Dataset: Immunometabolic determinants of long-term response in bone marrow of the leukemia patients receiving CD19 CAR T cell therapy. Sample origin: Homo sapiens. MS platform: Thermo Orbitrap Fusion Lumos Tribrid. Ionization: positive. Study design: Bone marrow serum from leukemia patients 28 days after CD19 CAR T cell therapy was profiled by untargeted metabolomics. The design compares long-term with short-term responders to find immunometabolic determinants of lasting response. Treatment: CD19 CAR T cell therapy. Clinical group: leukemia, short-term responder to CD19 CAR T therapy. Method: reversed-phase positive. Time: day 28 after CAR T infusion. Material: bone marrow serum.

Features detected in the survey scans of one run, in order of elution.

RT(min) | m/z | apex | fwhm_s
2.24 | 138.986 | 2.2e6 | 3
2.26 | 184.992 | 1.8e6 | 5
2.26 | 212.987 | 9.1e5 | 4
2.27 | 129.066 | 8.4e5 | 3
2.32 | 129.066 | 2.3e6 | 4
2.34 | 120.024 | 7.7e5 | 5
2.35 | 137.987 | 2.4e6 | 7
2.35 | 130.008 | 1.6e6 | 2
2.38 | 141.959 | 4.3e6 | 53
2.38 | 113.964 | 2.3e6 | 21
2.38 | 130.008 | 1.7e6 | 3
2.38 | 125.986 | 1.5e6 | 10
2.38 | 294.155 | 9.8e5 | 11
2.38 | 276.144 | 9.1e5 | 11
2.38 | 120.024 | 7.8e5 | 5
2.38 | 145.049 | 7.3e5 | 5
2.39 | 138.986 | 2.3e6 | 15
2.39 | 140.982 | 2.0e6 | 3
2.40 | 153.066 | 5.7e6 | 3
2.40 | 154.050 | 1.9e6 | 3
2.43 | 154.050 | 2.2e6 | 4
2.43 | 140.982 | 2.0e6 | 3
2.43 | 145.050 | 6.7e5 | 7
2.48 | 140.982 | 1.9e6 | 3
2.48 | 132.102 | 1.8e6 | 6
2.48 | 130.008 | 1.5e6 | 6
2.49 | 125.986 | 1.5e6 | 7
2.54 | 130.008 | 1.5e6 | 2
2.55 | 221.092 | 7.1e5 | 4
2.56 | 120.024 | 7.7e5 | 4
2.58 | 130.008 | 1.6e6 | 10
2.59 | 113.964 | 2.3e6 | 100
2.59 | 132.102 | 1.5e6 | 6
2.61 | 184.992 | 2.7e6 | 5
2.61 | 128.951 | 1.3e6 | 27
2.61 | 156.997 | 7.8e5 | 5
2.61 | 203.003 | 7.5e5 | 5
2.67 | 132.102 | 1.1e6 | 5
2.68 | 140.982 | 2.1e6 | 11
2.70 | 125.986 | 1.8e6 | 18
2.71 | 138.986 | 2.5e6 | 5
2.72 | 120.024 | 7.3e5 | 4
2.76 | 140.982 | 2.1e6 | 13
2.76 | 120.024 | 7.1e5 | 2
2.77 | 138.986 | 2.4e6 | 3
2.77 | 128.951 | 1.2e6 | 19
2.77 | 145.050 | 7.2e5 | 7
2.79 | 130.008 | 1.6e6 | 5
2.80 | 262.165 | 6.8e5 | 5
2.82 | 128.019 | 6.9e5 | 5
2.82 | 145.049 | 6.9e5 | 8
2.85 | 130.966 | 6.8e5 | 3
2.91 | 120.024 | 7.3e5 | 3
2.93 | 125.986 | 1.7e6 | 6
2.95 | 138.986 | 2.6e6 | 21
2.97 | 128.019 | 6.8e5 | 13
2.98 | 140.982 | 2.2e6 | 6
2.99 | 145.049 | 7.2e5 | 6
3.03 | 183.051 | 6.9e5 | 6
3.04 | 128.951 | 1.0e6 | 4
3.04 | 120.024 | 7.4e5 | 4
3.07 | 167.056 | 1.2e6 | 6
3.08 | 128.019 | 6.9e5 | 4
3.09 | 125.986 | 1.7e6 | 7
3.11 | 140.982 | 2.2e6 | 9
3.11 | 130.008 | 1.6e6 | 12
3.12 | 141.959 | 4.0e6 | 17
3.12 | 137.987 | 2.8e6 | 103
3.15 | 128.019 | 6.8e5 | 7
3.16 | 125.986 | 1.8e6 | 8
3.21 | 140.982 | 2.1e6 | 6
3.22 | 145.050 | 6.8e5 | 8
3.24 | 130.008 | 1.5e6 | 4
3.27 | 128.019 | 7.1e5 | 3
3.29 | 116.966 | 5.8e6 | 3
3.29 | 145.049 | 6.9e5 | 5
3.31 | 128.951 | 1.1e6 | 5
3.32 | 138.986 | 2.5e6 | 14
3.32 | 125.986 | 1.6e6 | 7
3.36 | 140.982 | 2.2e6 | 3
3.37 | 128.951 | 1.0e6 | 3
3.38 | 130.008 | 1.4e6 | 5
3.40 | 125.986 | 1.6e6 | 4
3.41 | 140.982 | 2.0e6 | 3
3.44 | 128.951 | 1.0e6 | 4
3.44 | 128.019 | 6.8e5 | 6
3.46 | 130.008 | 1.4e6 | 3
3.48 | 151.096 | 7.6e5 | 17
3.49 | 128.951 | 1.0e6 | 4
3.49 | 173.078 | 7.5e5 | 13
3.52 | 138.986 | 2.6e6 | 15
3.52 | 130.008 | 1.5e6 | 6
3.52 | 128.019 | 7.3e5 | 15
3.53 | 125.986 | 1.6e6 | 8
3.53 | 120.024 | 7.0e5 | 11
3.56 | 141.959 | 3.9e6 | 48
3.56 | 128.951 | 1.0e6 | 5
3.57 | 145.049 | 7.5e5 | 11
3.62 | 136.076 | 7.0e5 | 4
3.65 | 209.092 | 5.3e6 | 6
3.66 | 192.066 | 2.0e6 | 6
3.66 | 136.076 | 8.4e5 | 3
3.67 | 130.008 | 1.5e6 | 6
3.68 | 128.951 | 1.0e6 | 6
3.69 | 138.986 | 2.3e6 | 6
3.69 | 135.945 | 6.9e5 | 8
3.70 | 145.050 | 7.5e5 | 7
3.72 | 130.008 | 1.3e6 | 3
3.72 | 120.024 | 6.9e5 | 7
3.75 | 138.986 | 2.3e6 | 8
3.76 | 130.008 | 1.3e6 | 4
3.81 | 128.019 | 7.4e5 | 6
3.81 | 167.056 | 7.0e5 | 8
3.83 | 140.982 | 2.1e6 | 8
3.83 | 130.008 | 1.4e6 | 4
3.83 | 128.951 | 9.9e5 | 11
3.84 | 135.945 | 7.4e5 | 5
3.84 | 128.019 | 7.1e5 | 6
3.84 | 145.050 | 7.1e5 | 10
3.90 | 130.008 | 1.3e6 | 3
3.93 | 125.986 | 1.7e6 | 26
3.94 | 126.950 | 7.6e5 | 59
3.95 | 153.127 | 8.2e5 | 122
3.95 | 120.081 | 6.9e5 | 3
3.96 | 138.986 | 2.3e6 | 23
3.97 | 140.982 | 2.0e6 | 3
3.97 | 135.945 | 7.7e5 | 6
3.99 | 135.945 | 7.8e5 | 4
4.00 | 128.951 | 9.7e5 | 19
4.00 | 145.049 | 6.8e5 | 3
4.04 | 125.986 | 1.7e6 | 5
4.05 | 130.008 | 1.4e6 | 2
4.05 | 114.971 | 9.5e5 | 118
4.05 | 126.950 | 8.5e5 | 5
4.05 | 115.970 | 7.3e5 | 11
4.08 | 140.982 | 1.8e6 | 6
4.09 | 131.049 | 6.9e5 | 3
4.10 | 130.008 | 1.2e6 | 3
4.10 | 135.945 | 9.1e5 | 10
4.10 | 149.060 | 6.7e5 | 4
4.13 | 132.052 | 1.7e6 | 3
4.13 | 150.063 | 1.3e6 | 3
4.13 | 153.127 | 9.4e5 | 10
4.14 | 137.987 | 2.8e6 | 8
4.14 | 128.019 | 7.3e5 | 11
4.15 | 130.008 | 1.3e6 | 6
4.15 | 126.136 | 1.3e6 | 10
4.15 | 163.940 | 7.3e5 | 76
4.16 | 108.052 | 8.6e5 | 3
4.17 | 131.049 | 2.2e6 | 7
4.17 | 149.060 | 1.9e6 | 4
4.17 | 125.986 | 1.6e6 | 4
4.18 | 178.288 | 7.7e5 | 2
4.19 | 104.058 | 1.2e6 | 7
4.19 | 103.054 | 1.2e6 | 7
4.19 | 108.052 | 1.0e6 | 4
4.19 | 168.086 | 7.9e5 | 6
4.19 | 132.052 | 2.9e6 | 5
4.19 | 150.063 | 2.1e6 | 6
4.19 | 189.072 | 1.5e6 | 7
4.19 | 188.068 | 1.4e6 | 7
4.19 | 126.950 | 9.3e5 | 10
4.19 | 107.049 | 7.8e5 | 7
4.19 | 145.050 | 7.3e5 | 14
4.19 | 118.065 | 6.8e5 | 8
4.20 | 115.970 | 7.5e5 | 4
4.21 | 357.067 | 1.2e6 | 6
4.22 | 114.971 | 1.0e6 | 10
4.28 | 140.982 | 1.8e6 | 5
4.30 | 125.986 | 1.8e6 | 8
4.31 | 126.136 | 1.2e6 | 17
4.32 | 145.050 | 7.7e5 | 6
4.38 | 126.950 | 9.9e5 | 11
4.38 | 145.049 | 7.1e5 | 2
4.39 | 137.987 | 2.3e6 | 13
4.39 | 140.982 | 1.9e6 | 3
4.39 | 356.070 | 1.9e6 | 37
4.39 | 114.971 | 1.0e6 | 11
4.39 | 194.944 | 9.0e5 | 135
4.41 | 115.970 | 7.8e5 | 11
4.45 | 373.099 | 4.4e6 | 37
4.45 | 138.986 | 2.3e6 | 16
4.45 | 223.064 | 2.1e6 | 92
4.46 | 145.049 | 7.2e5 | 5
4.46 | 128.019 | 6.7e5 | 5
4.49 | 135.945 | 1.1e6 | 18
4.49 | 114.971 | 1.0e6 | 12
4.49 | 297.083 | 9.4e5 | 142
4.50 | 140.982 | 1.9e6 | 5
4.50 | 125.986 | 1.7e6 | 14
4.50 | 204.928 | 9.4e5 | 149
4.51 | 145.049 | 7.4e5 | 5
4.56 | 135.945 | 1.0e6 | 3
4.58 | 144.961 | 1.8e6 | 77
4.58 | 126.950 | 1.1e6 | 26
4.60 | 153.127 | 9.3e5 | 50
4.60 | 115.970 | 7.5e5 | 7
4.60 | 145.049 | 7.1e5 | 4
4.61 | 138.986 | 2.2e6 | 6
4.61 | 126.136 | 1.1e6 | 10
4.66 | 141.959 | 3.4e6 | 28
4.66 | 137.987 | 2.6e6 | 18
4.66 | 140.982 | 2.0e6 | 10
4.66 | 114.971 | 1.0e6 | 30
4.66 | 135.945 | 1.0e6 | 7
4.66 | 117.966 | 7.6e5 | 30
4.69 | 140.982 | 2.1e6 | 7
4.70 | 126.136 | 1.3e6 | 25
4.70 | 121.084 | 1.1e6 | 7
4.70 | 120.081 | 9.3e5 | 2
4.70 | 145.049 | 7.2e5 | 8
4.75 | 115.970 | 9.0e5 | 8
4.78 | 120.081 | 7.6e5 | 2
4.79 | 125.986 | 1.6e6 | 13
4.84 | 115.970 | 7.1e5 | 11
4.86 | 125.986 | 1.6e6 | 8
4.86 | 121.084 | 8.1e5 | 3
4.87 | 140.982 | 2.2e6 | 6
4.89 | 121.084 | 8.4e5 | 18
4.96 | 138.986 | 2.8e6 | 21
4.97 | 140.982 | 2.4e6 | 5
4.97 | 186.956 | 1.6e6 | 332
4.98 | 125.986 | 1.5e6 | 9
5.00 | 181.993 | 7.7e5 | 131
5.01 | 130.966 | 7.8e5 | 17
5.02 | 158.961 | 5.5e6 | 273
5.02 | 130.008 | 1.6e6 | 42
5.02 | 140.985 | 7.4e5 | 106
5.03 | 141.978 | 3.8e6 | 213
5.03 | 137.987 | 3.1e6 | 49
5.03 | 123.080 | 8.4e5 | 8
5.08 | 120.024 | 7.4e5 | 10
5.10 | 532.858 | 1.7e6 | 2
5.10 | 533.058 | 1.5e6 | 2
5.10 | 533.259 | 7.4e5 | 2
5.11 | 140.982 | 2.4e6 | 18
5.11 | 217.960 | 1.5e6 | 95
5.11 | 532.657 | 1.4e6 | 3
5.11 | 194.118 | 1.1e6 | 14
5.12 | 125.986 | 1.6e6 | 6
5.13 | 126.136 | 1.0e6 | 5
5.16 | 151.061 | 1.2e6 | 3
5.18 | 167.977 | 4.7e6 | 250
5.18 | 485.422 | 1.6e6 | 2
5.18 | 130.008 | 1.5e6 | 12
5.18 | 485.222 | 1.3e6 | 2
5.18 | 485.623 | 1.1e6 | 2
5.19 | 459.804 | 2.5e6 | 2
5.19 | 459.603 | 2.3e6 | 2
5.19 | 460.004 | 1.8e6 | 2
5.19 | 574.502 | 1.3e6 | 2
5.19 | 295.129 | 1.3e6 | 3
5.19 | 574.252 | 1.3e6 | 2
5.19 | 128.951 | 1.3e6 | 84
5.19 | 460.204 | 9.4e5 | 2
5.19 | 122.096 | 9.0e5 | 7
5.21 | 599.093 | 1.5e6 | 2
5.21 | 598.692 | 1.2e6 | 2
5.22 | 477.896 | 2.8e6 | 2
5.22 | 573.273 | 2.4e6 | 2
5.22 | 499.245 | 2.1e6 | 2
5.22 | 477.728 | 2.0e6 | 2
5.22 | 573.474 | 1.9e6 | 2
5.22 | 573.073 | 1.9e6 | 2
5.22 | 598.892 | 1.6e6 | 2
5.22 | 499.078 | 1.3e6 | 2
5.22 | 573.674 | 1.2e6 | 2
5.22 | 478.230 | 1.1e6 | 2
5.22 | 214.035 | 1.0e6 | 6
5.22 | 499.579 | 9.2e5 | 2
5.22 | 599.293 | 8.0e5 | 2
5.22 | 428.068 | 7.3e5 | 2
5.22 | 329.143 | 6.8e5 | 9
5.23 | 122.096 | 1.3e6 | 3
5.26 | 125.071 | 1.3e6 | 4
5.26 | 169.097 | 7.2e5 | 3
5.27 | 126.136 | 1.0e6 | 9
5.30 | 311.124 | 1.3e6 | 3
5.32 | 130.008 | 1.4e6 | 5
5.33 | 120.024 | 7.5e5 | 6
5.34 | 126.136 | 9.6e5 | 6
5.37 | 125.986 | 1.5e6 | 10
5.40 | 535.442 | 1.1e6 | 3
5.40 | 535.642 | 9.8e5 | 2
5.40 | 535.241 | 9.7e5 | 3
5.41 | 130.008 | 1.4e6 | 6
5.42 | 140.982 | 2.1e6 | 4
5.44 | 126.136 | 8.7e5 | 5
5.46 | 125.986 | 1.5e6 | 6
5.47 | 116.966 | 1.1e6 | 3
5.48 | 121.028 | 9.8e5 | 2
5.50 | 130.008 | 1.4e6 | 3
5.50 | 379.711 | 8.9e5 | 3
5.53 | 144.102 | 1.4e6 | 2
5.53 | 126.091 | 1.2e6 | 3
5.54 | 140.982 | 1.9e6 | 10
5.54 | 149.966 | 1.1e6 | 93
5.54 | 120.024 | 7.4e5 | 5
5.54 | 130.966 | 7.3e5 | 9
5.55 | 232.155 | 5.5e6 | 3
5.55 | 158.003 | 3.2e6 | 274
5.56 | 220.118 | 4.8e6 | 3
5.56 | 242.100 | 8.0e5 | 3
5.57 | 279.020 | 1.6e6 | 2
5.57 | 160.045 | 7.5e5 | 2
5.57 | 384.115 | 7.2e5 | 3
5.58 | 153.998 | 1.7e6 | 126
5.58 | 312.130 | 8.3e5 | 2
5.58 | 145.035 | 7.5e5 | 33
5.59 | 143.040 | 8.9e5 | 28
5.60 | 130.008 | 1.4e6 | 10
5.60 | 243.183 | 8.5e5 | 2
5.60 | 120.024 | 7.2e5 | 12
5.61 | 195.123 | 3.7e6 | 15
5.61 | 240.181 | 1.2e6 | 12
5.62 | 173.128 | 1.3e6 | 3
5.63 | 302.196 | 3.1e6 | 3
5.63 | 113.964 | 2.2e6 | 92
5.63 | 506.720 | 1.8e6 | 2
5.63 | 122.096 | 7.7e5 | 5
5.66 | 463.205 | 7.0e5 | 2
5.67 | 162.998 | 3.9e6 | 34
5.67 | 116.966 | 7.5e5 | 9
5.68 | 126.136 | 1.0e6 | 9
5.70 | 464.212 | 2.8e6 | 2
5.70 | 695.815 | 8.6e5 | 2
5.71 | 217.105 | 2.8e6 | 12
5.71 | 140.982 | 1.7e6 | 7
5.71 | 122.096 | 7.0e5 | 3
5.72 | 243.183 | 3.2e6 | 2
5.72 | 485.358 | 1.0e6 | 2
5.72 | 157.084 | 9.2e5 | 4
5.72 | 953.146 | 7.1e5 | 3
5.72 | 953.288 | 7.0e5 | 2
5.72 | 953.432 | 6.8e5 | 2
5.73 | 197.067 | 1.8e6 | 2
5.74 | 126.136 | 8.6e5 | 6
5.75 | 431.203 | 7.0e5 | 2
5.76 | 143.073 | 5.0e6 | 3
5.76 | 409.187 | 3.9e6 | 2
5.76 | 117.057 | 3.3e6 | 3
5.76 | 142.065 | 2.8e6 | 3
5.76 | 160.076 | 2.5e6 | 3
5.76 | 227.079 | 2.2e6 | 3
5.76 | 115.054 | 2.2e6 | 2
5.76 | 206.094 | 1.8e6 | 3
5.76 | 944.357 | 1.3e6 | 2
5.76 | 471.114 | 9.1e5 | 3
5.76 | 157.076 | 7.7e5 | 3
5.77 | 130.065 | 4.2e6 | 3
5.77 | 115.054 | 1.5e6 | 2
5.77 | 367.150 | 1.2e6 | 3
5.77 | 128.951 | 1.0e6 | 2
5.77 | 221.092 | 9.6e5 | 3
5.77 | 189.997 | 7.0e5 | 68
5.78 | 221.170 | 1.1e6 | 2
5.78 | 346.222 | 1.0e6 | 2
5.79 | 113.964 | 2.2e6 | 3
5.79 | 138.986 | 1.7e6 | 29
5.80 | 126.091 | 1.7e6 | 3
5.80 | 141.959 | 9.4e5 | 4
5.85 | 143.040 | 1.1e6 | 9
5.86 | 124.051 | 1.7e6 | 2
5.86 | 140.982 | 1.3e6 | 4
5.86 | 182.069 | 1.3e6 | 2
5.86 | 289.005 | 8.5e5 | 2
5.87 | 195.113 | 2.2e6 | 3
5.87 | 137.987 | 2.2e6 | 38
5.87 | 130.008 | 1.4e6 | 14
5.87 | 128.951 | 1.1e6 | 13
5.88 | 560.743 | 1.0e6 | 2
5.90 | 279.686 | 7.3e5 | 3
5.92 | 125.986 | 1.5e6 | 10
5.92 | 130.966 | 7.3e5 | 3
5.93 | 239.149 | 3.2e6 | 5
5.93 | 532.232 | 2.5e6 | 2
5.93 | 261.131 | 1.4e6 | 5
5.93 | 143.040 | 1.2e6 | 5
5.93 | 284.207 | 9.6e5 | 5
5.93 | 261.144 | 8.4e5 | 3
5.93 | 208.116 | 9.6e5 | 3
5.93 | 207.113 | 6.9e5 | 3
5.94 | 316.212 | 6.9e5 | 2
5.98 | 287.161 | 1.1e6 | 3
5.98 | 126.136 | 1.0e6 | 12
5.98 | 244.154 | 8.0e5 | 2
5.99 | 158.118 | 2.0e6 | 3
5.99 | 378.208 | 1.4e6 | 5
6.00 | 130.008 | 1.2e6 | 3
6.00 | 472.475 | 1.0e6 | 2
6.00 | 472.726 | 7.4e5 | 3
6.01 | 710.221 | 5.6e6 | 3
6.01 | 709.792 | 5.3e6 | 2
6.01 | 710.364 | 3.5e6 | 3
6.01 | 710.508 | 2.3e6 | 3
6.01 | 827.755 | 2.1e6 | 3
6.01 | 621.319 | 1.8e6 | 3
6.01 | 993.505 | 1.5e6 | 2
6.01 | 621.193 | 1.4e6 | 2
6.01 | 621.569 | 1.3e6 | 3
